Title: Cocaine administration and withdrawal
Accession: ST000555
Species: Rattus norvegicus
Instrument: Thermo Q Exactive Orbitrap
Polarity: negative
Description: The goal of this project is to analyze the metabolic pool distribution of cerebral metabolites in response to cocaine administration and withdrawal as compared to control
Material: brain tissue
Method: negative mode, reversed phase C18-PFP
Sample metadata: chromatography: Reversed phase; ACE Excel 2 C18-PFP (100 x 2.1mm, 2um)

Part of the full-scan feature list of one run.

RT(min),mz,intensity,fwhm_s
5.25,811.7,1.8e4,2
5.25,902.4,1.6e4,6
5.25,375.1,1.5e4,2
5.25,657.2,1.4e4,3
5.25,246.0,1.4e4,1
5.25,231.2,1.3e4,2
5.25,511.3,1.3e4,3
5.25,442.5,1.2e4,2
5.25,809.5,1.2e4,6
5.25,838.5,1.1e4,2
5.25,862.0,1.0e4,4
5.25,732.5,8.0e3,2
5.25,411.3,7.4e3,3
5.25,579.3,7.3e3,2
5.26,567.3,4.2e4,3
5.26,840.0,3.5e4,5
5.26,564.5,1.9e4,3
5.26,488.9,1.7e4,2
5.26,660.7,1.4e4,2
5.26,674.7,1.2e4,4
5.26,863.9,1.2e4,3
5.26,800.2,7.2e3,11
5.26,781.1,7.1e3,3
5.26,613.3,6.3e3,5
5.26,384.2,3.7e4,3
5.26,382.9,3.4e4,2
5.26,359.3,2.9e4,3
5.26,903.8,2.0e4,2
5.26,712.4,2.0e4,2
5.26,521.4,1.6e4,2
5.26,351.2,1.4e4,6
5.26,559.5,1.3e4,4
5.26,869.3,1.2e4,6
5.26,962.6,1.1e4,3
5.26,115.1,1.0e4,4
5.26,181.2,6.2e3,1
5.27,634.3,4.0e4,3
5.27,372.7,3.3e4,1
5.27,399.8,3.2e4,5
5.27,309.2,3.1e4,2
5.27,395.0,2.8e4,2
5.27,630.9,2.3e4,2
5.27,645.6,2.2e4,1
5.27,373.4,2.0e4,2
5.27,751.5,1.8e4,5
5.27,700.4,1.7e4,3
5.27,812.9,1.4e4,3
5.27,659.6,1.1e4,2
5.27,414.2,6.3e3,3
5.28,638.9,3.7e4,5
5.28,683.3,2.8e4,2
5.28,514.3,2.8e4,4
5.28,526.0,2.4e4,2
5.28,663.0,2.1e4,2
5.28,907.5,2.0e4,4
5.28,856.3,1.6e4,3
5.28,891.2,1.6e4,3
5.28,769.1,8.6e3,2
5.28,952.3,3.7e4,2
5.28,221.2,1.4e4,4
5.28,376.2,1.3e4,4
5.28,129.0,1.2e4,2
5.28,671.1,7.8e3,3
5.29,846.3,4.4e4,3
5.29,698.5,3.4e4,5
5.29,829.6,2.3e4,1
5.29,658.9,2.3e4,4
5.29,828.3,2.2e4,1
5.29,187.2,7.7e3,2
5.29,716.5,5.4e4,4
5.29,468.2,5.2e4,3
5.30,397.1,4.5e4,2
5.31,273.1,5.1e4,2
5.31,360.3,4.8e4,2
5.31,361.3,3.3e4,2
5.31,792.3,2.6e4,2
5.31,272.4,1.5e4,3
5.31,284.3,3.4e4,2
5.31,407.3,3.1e4,2
5.31,634.9,3.0e4,2
5.33,287.0,5.4e4,2
5.33,896.4,4.3e4,5
5.34,285.5,5.4e4,1
5.40,832.5,4.8e4,4
5.40,436.2,4.5e4,5
5.40,716.4,3.0e4,3
5.42,347.0,4.2e4,2
5.43,676.1,3.9e4,2
5.46,227.4,4.2e4,3
5.46,920.6,4.4e4,5
5.46,313.4,2.8e4,4
5.47,899.9,4.5e4,2
5.47,761.6,4.3e4,3
5.47,712.7,3.0e4,3
5.49,524.9,4.9e4,2
5.49,379.0,4.8e4,4
5.49,633.8,3.9e4,3
5.49,553.6,3.8e4,2
5.49,267.3,2.9e4,1
5.49,360.4,1.3e4,3
